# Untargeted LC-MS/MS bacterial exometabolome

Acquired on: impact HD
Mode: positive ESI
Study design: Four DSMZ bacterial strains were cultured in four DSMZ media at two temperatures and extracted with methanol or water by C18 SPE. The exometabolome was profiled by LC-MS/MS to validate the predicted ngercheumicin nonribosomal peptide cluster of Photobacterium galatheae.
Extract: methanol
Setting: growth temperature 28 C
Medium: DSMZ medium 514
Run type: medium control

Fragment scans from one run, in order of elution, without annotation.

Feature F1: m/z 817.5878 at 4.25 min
337.2395 [4], 355.2502 [100], 356.2532 [27], 373.2624 [52], 374.2670 [14]

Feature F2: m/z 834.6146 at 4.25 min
355.2502 [100], 356.2531 [24], 373.2619 [96], 374.2671 [18], 391.2753 [7], 414.2925 [5],
426.3138 [28], 427.3170 [8], 431.2694 [31]

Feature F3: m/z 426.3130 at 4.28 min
119.0445 [5], 121.0599 [4], 147.0818 [4], 159.0849 [11], 175.1180 [4], 213.1366 [8],
215.1541 [5], 227.1590 [4], 245.1308 [11], 247.1463 [8], 261.1704 [4], 337.2383 [4],
355.2510 [100], 356.2522 [27], 373.2614 [12]

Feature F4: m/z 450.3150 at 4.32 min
107.0422 [11], 133.0624 [12], 135.0791 [18], 147.0813 [15], 149.0980 [13], 158.0476 [21],
159.0838 [16], 161.0993 [17], 175.1172 [11], 177.0970 [11], 201.1370 [16], 203.1166 [11],
211.1222 [17], 213.1375 [12], 215.1532 [28], 229.1349 [16], 243.1525 [11], 321.2426 [38],
339.2551 [66], 340.2586 [17], 414.2924 [100], 415.2951 [23]

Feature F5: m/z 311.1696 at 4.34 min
111.0018 [10], 125.0184 [4], 135.0051 [7], 149.0267 [8], 153.0205 [31], 154.0235 [4],
181.0189 [5], 181.0942 [9], 191.0764 [16], 209.0911 [100], 210.0934 [21], 237.0899 [17]

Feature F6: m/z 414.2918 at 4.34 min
95.0396 [12], 121.0626 [15], 135.0796 [13], 145.0652 [27], 147.0833 [17], 149.0983 [10],
158.0476 [10], 159.0839 [16], 161.1012 [17], 177.0954 [12], 187.1220 [10], 199.1215 [9],
201.1369 [10], 211.1250 [11], 215.1549 [17], 229.1351 [27], 229.1707 [19], 297.2399 [12],
321.2460 [35], 339.2537 [41], 340.2568 [9], 414.2900 [100]

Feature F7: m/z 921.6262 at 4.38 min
235.0867 [30], 414.2913 [53], 472.3012 [100], 473.3026 [59], 494.2816 [50], 520.9824 [20],
658.3253 [20]

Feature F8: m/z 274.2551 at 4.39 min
88.0291 [5], 98.9309 [6], 102.0454 [4], 106.0432 [9], 116.9422 [4], 175.0003 [4],
194.9719 [4], 256.2421 [22], 257.2429 [4], 274.2557 [100]

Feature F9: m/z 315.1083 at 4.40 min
70.0111 [6], 95.0395 [16], 98.9315 [25], 104.9895 [38], 105.0264 [9], 107.0427 [6],
109.0560 [6], 110.0277 [10], 116.9451 [13], 121.0597 [8], 149.0248 [100], 150.0313 [6],
151.0754 [7], 173.1068 [6], 194.9756 [7], 212.9839 [8]

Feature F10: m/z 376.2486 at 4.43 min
125.0314 [2], 126.0145 [1], 208.1178 [6], 209.1023 [17], 210.1038 [2], 218.1036 [7],
219.0884 [3], 274.1738 [2], 275.1566 [9], 292.1846 [30], 293.1706 [15], 294.1728 [2],
302.1697 [29], 303.1727 [5], 343.2112 [1], 358.2366 [3], 376.2486 [100]

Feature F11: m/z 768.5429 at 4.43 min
376.2482 [100], 377.2506 [27], 378.2529 [4], 393.2753 [5], 394.2610 [10], 398.2310 [85],
399.2343 [6]

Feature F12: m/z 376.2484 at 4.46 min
126.0150 [1], 149.0240 [1], 208.1164 [3], 209.1014 [17], 210.1016 [4], 218.1045 [6],
219.0892 [3], 275.1550 [7], 276.1573 [3], 292.1849 [33], 293.1733 [13], 294.1696 [2],
302.1698 [33], 303.1738 [6], 358.2365 [2], 376.2487 [100]

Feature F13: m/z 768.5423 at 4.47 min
376.2486 [100], 377.2528 [31], 393.2797 [5], 394.2597 [8], 398.2335 [94], 399.2353 [7]

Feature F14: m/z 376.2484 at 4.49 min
125.0324 [2], 126.0177 [2], 129.0645 [1], 208.1184 [5], 209.1031 [15], 210.0839 [2],
210.1063 [2], 218.1049 [8], 219.0871 [2], 274.1725 [1], 275.1555 [10], 276.1590 [2],
292.1842 [29], 293.1702 [18], 294.1741 [3], 302.1696 [33], 303.1732 [6], 358.2342 [3],
376.2488 [100]

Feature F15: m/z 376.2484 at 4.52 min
98.9306 [4], 109.0235 [4], 110.0292 [8], 125.0312 [4], 126.0158 [4], 149.0272 [4],
208.1199 [4], 209.1038 [24], 210.1021 [3], 218.1028 [15], 219.0932 [5], 274.1706 [4],
275.1564 [15], 292.1844 [46], 292.9670 [8], 293.1691 [29], 302.1715 [32], 303.1687 [4],
304.1736 [3], 343.2130 [3], 358.2329 [8], 376.2481 [100]

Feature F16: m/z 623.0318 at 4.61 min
289.9223 [5], 331.9391 [9], 351.9444 [5], 353.9426 [4], 393.9607 [19], 413.9669 [14],
415.9620 [14], 455.9793 [16], 457.9766 [7], 475.9865 [15], 477.9826 [33], 540.0032 [84],
541.0056 [9], 558.0140 [32], 623.0314 [100]

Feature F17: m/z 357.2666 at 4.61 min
95.0398 [30], 101.0142 [22], 105.0284 [29], 107.0431 [37], 109.0577 [51], 119.0454 [37],
121.0611 [30], 133.0642 [52], 135.0785 [52], 145.0660 [20], 147.0815 [75], 149.0978 [35],
159.0855 [25], 161.0999 [51], 173.0998 [20], 175.1174 [35], 201.1363 [30], 215.1534 [52],
247.1464 [27], 257.2025 [20], 275.1815 [25], 357.2661 [100]

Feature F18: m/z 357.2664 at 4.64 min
93.0239 [27], 95.0398 [54], 104.9902 [25], 105.0284 [32], 107.0431 [34], 109.0590 [46],
119.0453 [43], 121.0609 [63], 133.0639 [83], 135.0782 [100], 147.0805 [81], 149.0968 [55],
159.0839 [28], 161.0984 [78], 163.1163 [36], 175.1167 [64], 193.0941 [25], 201.1368 [62],
215.1538 [55], 247.1481 [29], 257.2032 [23], 357.2675 [98]

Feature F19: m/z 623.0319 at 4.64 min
289.9257 [4], 331.9387 [7], 351.9473 [7], 393.9596 [14], 413.9663 [10], 415.9621 [11],
455.9804 [16], 457.9766 [6], 475.9886 [17], 477.9832 [29], 478.9866 [4], 540.0027 [90],
541.0023 [7], 558.0138 [28], 623.0316 [100]

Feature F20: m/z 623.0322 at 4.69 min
289.9229 [4], 331.9391 [10], 351.9469 [6], 353.9444 [5], 373.9519 [4], 393.9590 [12],
413.9670 [11], 415.9640 [10], 455.9811 [15], 457.9765 [5], 475.9868 [17], 477.9825 [31],
540.0024 [79], 541.0063 [10], 558.0139 [28], 623.0328 [100]

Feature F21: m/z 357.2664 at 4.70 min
93.0231 [33], 95.0399 [47], 105.0261 [35], 107.0423 [49], 109.0584 [53], 119.0452 [52],
121.0603 [37], 133.0630 [68], 135.0788 [65], 145.0646 [25], 147.0817 [65], 149.0975 [62],
159.0832 [31], 161.1004 [59], 175.1180 [43], 187.1188 [25], 201.1364 [31], 215.1542 [59],
221.1287 [32], 247.1476 [43], 261.1645 [26], 357.2664 [100]

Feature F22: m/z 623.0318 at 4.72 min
289.9229 [4], 331.9388 [6], 351.9452 [6], 353.9436 [4], 393.9598 [15], 413.9677 [10],
415.9618 [10], 455.9792 [14], 457.9719 [4], 475.9855 [13], 477.9836 [34], 478.9896 [4],
540.0032 [80], 541.0059 [11], 558.0136 [29], 559.0187 [4], 623.0322 [100]

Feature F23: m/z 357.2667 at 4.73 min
93.0235 [26], 95.0389 [21], 107.0427 [44], 109.0587 [62], 119.0453 [62], 121.0619 [49],
133.0637 [72], 135.0795 [65], 145.0643 [24], 147.0810 [89], 149.0980 [60], 159.0832 [41],
161.0990 [65], 163.1162 [24], 175.1172 [37], 195.1118 [30], 201.1364 [38], 215.1545 [45],
243.1885 [23], 247.1468 [39], 261.1658 [21], 357.2682 [100]

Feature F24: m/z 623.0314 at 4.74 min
289.9263 [4], 329.9425 [4], 331.9392 [8], 351.9446 [5], 353.9429 [4], 393.9604 [10],
413.9665 [8], 415.9647 [9], 455.9805 [12], 475.9874 [17], 477.9821 [29], 540.0024 [72],
541.0060 [7], 558.0153 [27], 559.0148 [4], 623.0319 [100]

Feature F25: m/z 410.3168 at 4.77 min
81.0211 [8], 107.0442 [7], 109.0587 [8], 147.0819 [18], 149.0962 [11], 161.1015 [10],
163.1177 [10], 177.1324 [9], 201.1369 [8], 207.1130 [7], 215.1517 [15], 229.1744 [7],
243.1570 [7], 243.1917 [13], 247.1467 [16], 248.1514 [8], 261.1577 [7], 275.1789 [10],
308.1855 [11], 321.2448 [12], 357.2677 [100], 358.2696 [32]

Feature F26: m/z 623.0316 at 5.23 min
289.9226 [6], 331.9368 [8], 351.9464 [8], 352.9293 [4], 353.9420 [4], 391.9653 [4],
393.9596 [14], 413.9698 [14], 415.9670 [11], 455.9816 [14], 457.9781 [6], 475.9887 [17],
477.9824 [33], 478.9797 [4], 540.0029 [88], 541.0054 [11], 558.0138 [30], 623.0324 [100]

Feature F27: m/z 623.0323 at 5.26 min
287.9293 [5], 289.9239 [5], 331.9378 [11], 351.9480 [9], 353.9452 [4], 373.9559 [4],
393.9604 [17], 413.9673 [15], 415.9626 [13], 455.9795 [18], 457.9781 [6], 475.9893 [24],
477.9820 [40], 540.0031 [96], 541.0082 [8], 558.0140 [41], 623.0316 [100]

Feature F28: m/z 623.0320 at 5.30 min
287.9295 [4], 289.9283 [6], 331.9410 [7], 351.9476 [6], 393.9597 [16], 413.9666 [10],
415.9637 [12], 455.9822 [14], 457.9781 [4], 475.9866 [22], 477.9836 [34], 540.0037 [80],
541.0042 [10], 558.0131 [31], 623.0317 [100]

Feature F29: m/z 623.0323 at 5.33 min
289.9267 [6], 291.9232 [4], 331.9409 [8], 351.9474 [8], 353.9431 [5], 373.9550 [4],
393.9602 [17], 413.9679 [12], 415.9641 [11], 455.9785 [18], 456.9876 [4], 457.9760 [5],
475.9874 [17], 477.9829 [33], 540.0048 [77], 541.0037 [8], 558.0119 [30], 623.0310 [100]

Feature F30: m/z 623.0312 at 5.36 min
287.9303 [5], 289.9280 [4], 331.9396 [7], 351.9468 [6], 353.9429 [4], 373.9497 [4],
393.9603 [12], 413.9677 [11], 415.9625 [13], 455.9782 [15], 457.9750 [6], 475.9860 [15],
477.9832 [30], 478.9808 [4], 540.0024 [82], 541.0052 [8], 558.0132 [27], 623.0311 [100]

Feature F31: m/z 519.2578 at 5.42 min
128.9139 [5], 146.9705 [3], 176.0309 [3], 181.0581 [3], 183.0365 [4], 187.9692 [3],
223.0724 [4], 263.1057 [3], 269.0794 [5], 277.1220 [3], 279.0666 [4], 297.0731 [3],
519.2559 [100]

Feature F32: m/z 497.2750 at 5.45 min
104.9492 [13], 186.9658 [11], 255.0989 [6], 364.1481 [5], 385.1468 [6], 441.2105 [25],
442.2151 [7], 443.2236 [5], 497.2747 [100]

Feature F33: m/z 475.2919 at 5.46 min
104.9475 [4], 128.9169 [5], 175.0018 [8], 228.9575 [8], 251.0260 [69], 252.0283 [10],
269.0343 [7], 307.0928 [100], 308.0922 [20], 309.1006 [5], 363.1596 [75], 364.1689 [18],
419.2241 [8], 473.3465 [7]

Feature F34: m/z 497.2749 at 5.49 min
104.9482 [14], 128.9142 [4], 186.9629 [5], 251.0202 [4], 254.9583 [3], 441.2077 [29],
442.2138 [9], 497.2748 [100]

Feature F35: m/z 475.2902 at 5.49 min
251.0255 [82], 252.0280 [10], 307.0926 [100], 308.0950 [17], 363.1624 [87], 364.1633 [17],
365.1697 [4], 473.3399 [30]

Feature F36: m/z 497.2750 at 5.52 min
104.9493 [6], 128.9135 [4], 163.0420 [2], 175.0050 [3], 186.9675 [7], 268.9774 [4],
337.0727 [2], 337.1005 [4], 385.1343 [3], 441.2110 [30], 442.2112 [7], 497.2748 [100]

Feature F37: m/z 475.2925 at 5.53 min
128.9173 [6], 251.0252 [100], 252.0296 [11], 307.0922 [91], 308.0958 [23], 363.1589 [93],
364.1624 [26], 419.2249 [10], 473.3453 [6]

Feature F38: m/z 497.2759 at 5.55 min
104.9498 [1], 186.9666 [2], 252.0304 [1], 365.1648 [2], 385.1418 [3], 441.2079 [24],
442.2159 [5], 443.2232 [1], 459.2183 [2], 497.2740 [100]

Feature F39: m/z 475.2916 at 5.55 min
251.0253 [85], 252.0293 [9], 307.0932 [100], 308.0968 [18], 363.1594 [98], 364.1626 [23],
419.2276 [6], 473.3390 [6]

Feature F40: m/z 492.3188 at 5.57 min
251.0246 [30], 307.0939 [59], 308.0976 [9], 363.1593 [100], 364.1639 [23], 419.2277 [22],
420.2299 [8], 475.2901 [5]

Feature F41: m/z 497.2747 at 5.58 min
186.9680 [2], 252.0313 [2], 253.0318 [1], 309.1076 [3], 365.1743 [4], 385.1404 [2],
441.2090 [33], 442.2142 [8], 497.2752 [100]

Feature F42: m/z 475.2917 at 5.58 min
147.0814 [5], 251.0255 [100], 252.0271 [13], 307.0930 [97], 308.0961 [22], 363.1606 [86],
364.1648 [17], 419.2209 [6], 473.3373 [6]

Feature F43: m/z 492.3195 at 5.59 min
251.0238 [29], 307.0925 [66], 308.0967 [11], 363.1608 [100], 364.1624 [29], 365.1665 [4],
419.2267 [20], 420.2303 [5], 441.2105 [6]

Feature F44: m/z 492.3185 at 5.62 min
104.9491 [21], 175.0012 [6], 176.0305 [6], 186.9678 [4], 251.0240 [25], 252.0210 [4],
307.0948 [78], 308.0939 [17], 353.0692 [6], 363.1594 [100], 364.1634 [25], 365.1583 [4],
419.2292 [19], 441.2127 [10]

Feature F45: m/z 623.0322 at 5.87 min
228.9622 [5], 287.9289 [5], 289.9244 [8], 331.9383 [12], 351.9485 [8], 353.9413 [6],
393.9606 [18], 413.9678 [12], 415.9627 [11], 455.9798 [14], 457.9750 [8], 475.9880 [19],
477.9843 [35], 478.9825 [5], 540.0024 [93], 541.0104 [12], 558.0131 [36], 623.0311 [100]

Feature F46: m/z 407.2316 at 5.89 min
80.8985 [4], 104.9490 [12], 128.9148 [5], 162.0176 [9], 184.8607 [7], 323.1446 [4],
351.1659 [4], 405.2264 [4], 407.2302 [100]

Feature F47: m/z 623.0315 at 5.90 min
228.9594 [8], 289.9253 [6], 292.9070 [4], 331.9351 [6], 351.9453 [8], 353.9403 [5],
393.9601 [14], 413.9659 [13], 415.9599 [10], 455.9815 [16], 457.9788 [5], 475.9871 [16],
477.9830 [38], 540.0031 [94], 541.0047 [9], 542.0057 [4], 558.0140 [35], 623.0314 [100]

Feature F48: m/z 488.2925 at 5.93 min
104.9489 [9], 128.9135 [3], 160.9842 [7], 162.0152 [3], 175.0024 [3], 184.8622 [6],
186.9656 [5], 190.0934 [2], 228.9577 [3], 253.1105 [2], 254.9658 [2], 362.1310 [2],
363.1585 [2], 407.2320 [8], 432.2284 [7], 488.2924 [100]

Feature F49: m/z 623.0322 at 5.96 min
228.9576 [10], 289.9253 [7], 290.9064 [6], 291.9208 [4], 331.9373 [8], 351.9430 [7],
393.9631 [17], 413.9675 [10], 415.9645 [13], 455.9759 [16], 475.9876 [13], 477.9829 [30],
478.9701 [4], 540.0023 [90], 541.0063 [10], 558.0135 [38], 559.0138 [5], 623.0327 [100]

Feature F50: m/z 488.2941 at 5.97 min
80.8997 [5], 104.9497 [22], 128.9143 [7], 162.0166 [6], 172.9462 [8], 175.0042 [10],
184.8625 [7], 186.9659 [28], 254.9588 [6], 266.8734 [8], 363.1648 [5], 407.2329 [16],
408.2326 [6], 432.2358 [7], 488.2924 [100]

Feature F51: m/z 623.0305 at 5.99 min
228.9594 [7], 269.9170 [5], 289.9238 [10], 331.9401 [8], 351.9486 [9], 393.9600 [22],
395.9548 [4], 413.9686 [12], 415.9605 [11], 455.9796 [14], 457.9785 [5], 475.9883 [15],
477.9825 [33], 540.0027 [87], 541.0049 [11], 558.0157 [29], 559.0161 [5], 623.0323 [100]

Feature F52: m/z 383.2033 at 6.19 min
104.9477 [14], 128.9145 [6], 134.9679 [6], 140.9232 [5], 162.0167 [5], 184.8616 [19],
217.0208 [6], 235.1053 [6], 301.1948 [100], 302.1961 [9]

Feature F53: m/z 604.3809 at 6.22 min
128.9145 [1], 175.0051 [1], 184.8639 [2], 242.8235 [1], 247.1446 [1], 301.1912 [1],
346.7782 [1], 474.2369 [1], 519.2561 [8], 520.2582 [3], 521.2598 [1], 521.2991 [1],
546.3061 [1], 547.3015 [1], 548.3157 [6], 549.3184 [2], 602.3671 [15], 604.3813 [100]

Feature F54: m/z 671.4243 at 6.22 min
90.9930 [3], 140.0331 [2], 184.8560 [6], 226.8530 [2], 228.9608 [3], 251.0638 [2],
360.2029 [51], 361.2054 [11], 407.2320 [47], 408.2334 [15], 409.2388 [3], 519.2552 [7],
520.2600 [5], 535.4675 [4], 549.5037 [3], 575.4886 [3], 602.3705 [3], 604.3820 [10],
605.3817 [3], 669.4208 [5], 671.4248 [100]

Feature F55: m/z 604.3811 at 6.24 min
186.9660 [1], 474.2398 [1], 519.2606 [5], 520.2604 [2], 521.2637 [1], 546.3046 [1],
548.3153 [7], 549.3214 [3], 602.3666 [15], 604.3819 [100]

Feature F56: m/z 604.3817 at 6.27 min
519.2571 [11], 520.2591 [4], 546.3066 [5], 548.3169 [6], 602.3662 [62], 604.3811 [100]

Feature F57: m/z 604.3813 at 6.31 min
179.0792 [1], 184.8592 [3], 191.0004 [1], 337.0910 [2], 346.7758 [1], 519.2587 [14],
520.2592 [7], 521.2565 [2], 535.3159 [2], 536.3237 [1], 546.2966 [4], 548.3181 [7],
549.3257 [1], 601.4340 [1], 601.5359 [1], 602.3662 [26], 604.3802 [100]

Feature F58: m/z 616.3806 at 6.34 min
104.9467 [1], 184.8623 [1], 228.9588 [2], 486.2434 [1], 535.3215 [16], 536.3226 [4],
537.3347 [1], 539.9996 [1], 560.3167 [8], 561.3218 [3], 562.3326 [1], 616.3815 [100]

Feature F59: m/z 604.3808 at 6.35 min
123.0020 [5], 128.9130 [6], 184.8601 [18], 185.8581 [8], 266.8741 [5], 279.1384 [8],
301.1934 [6], 519.2588 [87], 520.2608 [50], 521.2645 [13], 535.3239 [44], 536.3306 [7],
546.3036 [16], 547.2969 [6], 548.3164 [5], 602.3663 [100], 604.3830 [75]

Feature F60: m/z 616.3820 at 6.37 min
104.9494 [1], 175.0040 [2], 184.8603 [5], 185.8605 [2], 186.9652 [2], 228.9597 [3],
279.1357 [2], 308.8629 [1], 337.0910 [2], 346.7780 [2], 393.9561 [2], 413.9915 [1],
415.9616 [1], 477.9906 [3], 535.3209 [17], 536.3279 [4], 540.0074 [3], 558.0060 [2],
560.3152 [10], 561.3270 [2], 562.3326 [4], 616.3834 [100]
